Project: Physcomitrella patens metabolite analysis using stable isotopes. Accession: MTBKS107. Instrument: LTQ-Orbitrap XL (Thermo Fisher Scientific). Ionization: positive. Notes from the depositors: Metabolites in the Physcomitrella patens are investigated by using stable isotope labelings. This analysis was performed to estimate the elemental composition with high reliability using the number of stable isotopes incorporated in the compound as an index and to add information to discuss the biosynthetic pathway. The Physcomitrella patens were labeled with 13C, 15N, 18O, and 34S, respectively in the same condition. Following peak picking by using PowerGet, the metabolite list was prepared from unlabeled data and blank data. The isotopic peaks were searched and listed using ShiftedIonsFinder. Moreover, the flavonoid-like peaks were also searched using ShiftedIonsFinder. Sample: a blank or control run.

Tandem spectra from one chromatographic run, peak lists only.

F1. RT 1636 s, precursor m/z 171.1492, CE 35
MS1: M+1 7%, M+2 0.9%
strong (>30%): 130.005 150.029
medium (5-30%): 143.145
weak (<5%): 76.942 93.004 99.072 115.095 141.038

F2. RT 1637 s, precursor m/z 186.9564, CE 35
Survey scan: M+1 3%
strong (>30%): 145.987
medium (5-30%): 97.076 115.007 125.036 129.061 143.045 163.868
weak (<5%): 142.098 147.026 169.101

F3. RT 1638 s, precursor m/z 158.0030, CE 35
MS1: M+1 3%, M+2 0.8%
strong (>30%): 117.022
medium (5-30%): 107.116

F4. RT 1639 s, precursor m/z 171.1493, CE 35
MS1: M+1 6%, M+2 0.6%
strong (>30%): 130.101 150.050
medium (5-30%): 73.068 112.950 125.148 128.984 134.972 141.051
weak (<5%): 114.113 139.150

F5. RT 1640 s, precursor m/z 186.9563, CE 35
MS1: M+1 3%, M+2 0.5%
strong (>30%): 145.971
medium (5-30%): 97.050 115.020 125.002 129.019 143.014 164.027
weak (<5%): 142.098 147.054 169.126

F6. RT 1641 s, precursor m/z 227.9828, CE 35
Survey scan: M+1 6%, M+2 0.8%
strong (>30%): 186.958
medium (5-30%): 209.239
weak (<5%): 210.187

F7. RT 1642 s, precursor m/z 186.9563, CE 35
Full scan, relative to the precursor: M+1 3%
strong (>30%): 145.954
medium (5-30%): 97.030 114.977 125.000 128.959 142.998 147.067 164.022
weak (<5%): 144.079 169.176

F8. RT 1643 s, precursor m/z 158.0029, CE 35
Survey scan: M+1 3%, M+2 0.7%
strong (>30%): 117.031
medium (5-30%): 107.047

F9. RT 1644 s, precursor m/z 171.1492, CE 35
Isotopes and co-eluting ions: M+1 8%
strong (>30%): 130.155 153.149
medium (5-30%): 113.081 125.113 127.158 129.044 135.149 142.008 143.179 150.099

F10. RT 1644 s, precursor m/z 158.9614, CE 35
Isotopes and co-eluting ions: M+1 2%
strong (>30%): 97.027
medium (5-30%): 114.949 117.093 118.079 129.057
weak (<5%): 101.063

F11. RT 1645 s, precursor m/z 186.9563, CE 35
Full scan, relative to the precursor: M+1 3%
strong (>30%): 145.939
medium (5-30%): 97.057 114.964 125.062 129.027 142.998 147.069 163.876
weak (<5%): 142.007 169.210

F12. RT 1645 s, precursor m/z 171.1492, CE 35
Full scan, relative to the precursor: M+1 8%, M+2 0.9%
strong (>30%): 130.070 153.166
medium (5-30%): 125.128 129.163 143.128 147.853 151.151
weak (<5%): 126.151

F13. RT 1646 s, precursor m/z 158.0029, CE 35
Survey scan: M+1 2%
strong (>30%): 117.025
medium (5-30%): 107.120

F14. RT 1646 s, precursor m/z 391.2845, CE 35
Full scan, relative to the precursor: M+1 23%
strong (>30%): 149.046
medium (5-30%): 167.003 260.244 278.822
weak (<5%): 342.069 373.162

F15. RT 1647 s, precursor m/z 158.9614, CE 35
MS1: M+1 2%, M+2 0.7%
strong (>30%): 97.025
medium (5-30%): 115.021 117.079 118.101 128.986
weak (<5%): 100.993 107.019 138.077

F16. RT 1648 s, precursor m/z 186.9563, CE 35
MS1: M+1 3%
strong (>30%): 145.966
medium (5-30%): 97.053 114.991 124.957 129.071 143.015 147.013 163.902 169.199
weak (<5%): 142.020

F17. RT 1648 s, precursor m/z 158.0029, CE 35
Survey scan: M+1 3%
strong (>30%): 117.032
medium (5-30%): 107.064

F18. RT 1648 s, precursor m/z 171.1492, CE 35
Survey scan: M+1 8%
strong (>30%): 89.093
medium (5-30%): 153.202
weak (<5%): 130.153

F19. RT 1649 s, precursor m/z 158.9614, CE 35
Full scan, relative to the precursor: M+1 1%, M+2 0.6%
strong (>30%): 96.994
medium (5-30%): 115.111 116.991 118.096 129.075
weak (<5%): 101.033 107.105

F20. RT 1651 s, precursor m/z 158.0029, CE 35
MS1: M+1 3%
strong (>30%): 116.999
medium (5-30%): 107.077

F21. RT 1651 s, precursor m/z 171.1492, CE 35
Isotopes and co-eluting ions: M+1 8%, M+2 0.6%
strong (>30%): 153.080
medium (5-30%): 91.987 139.074 141.078 142.990 151.107 162.881
weak (<5%): 96.987 127.113 150.044

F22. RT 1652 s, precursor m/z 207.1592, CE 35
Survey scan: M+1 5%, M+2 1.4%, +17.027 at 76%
strong (>30%): 133.168 145.087 151.080
medium (5-30%): 189.204 191.049
weak (<5%): 101.130 179.128

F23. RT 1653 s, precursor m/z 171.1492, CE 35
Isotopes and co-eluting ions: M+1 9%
strong (>30%): 130.131 153.176
medium (5-30%): 89.884 101.094 113.130 127.132 156.141
weak (<5%): 93.006 109.019 144.018

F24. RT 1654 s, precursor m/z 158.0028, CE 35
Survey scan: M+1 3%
strong (>30%): 117.043
medium (5-30%): 107.140

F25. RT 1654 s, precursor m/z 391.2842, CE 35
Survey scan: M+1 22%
strong (>30%): 149.043
medium (5-30%): 167.135 260.014 279.143 373.232
weak (<5%): 260.773 342.149 349.409

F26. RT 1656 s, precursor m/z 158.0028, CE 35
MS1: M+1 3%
strong (>30%): 117.023
medium (5-30%): 107.042

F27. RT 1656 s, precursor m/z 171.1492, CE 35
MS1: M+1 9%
strong (>30%): 130.088 153.046
medium (5-30%): 77.103 83.088 109.124 113.091 127.126 129.061 135.151 143.182

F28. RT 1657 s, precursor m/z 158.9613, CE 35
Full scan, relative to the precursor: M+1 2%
strong (>30%): 97.007
medium (5-30%): 115.042 117.007 118.043 129.057
weak (<5%): 101.104 107.084

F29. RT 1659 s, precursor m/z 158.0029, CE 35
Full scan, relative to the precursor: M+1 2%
strong (>30%): 117.029
medium (5-30%): 107.010

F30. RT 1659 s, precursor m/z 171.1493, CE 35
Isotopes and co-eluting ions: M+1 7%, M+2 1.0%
strong (>30%): 130.037 153.116
medium (5-30%): 113.026 125.031 135.139 143.029
weak (<5%): 77.100 90.067 112.131 171.146
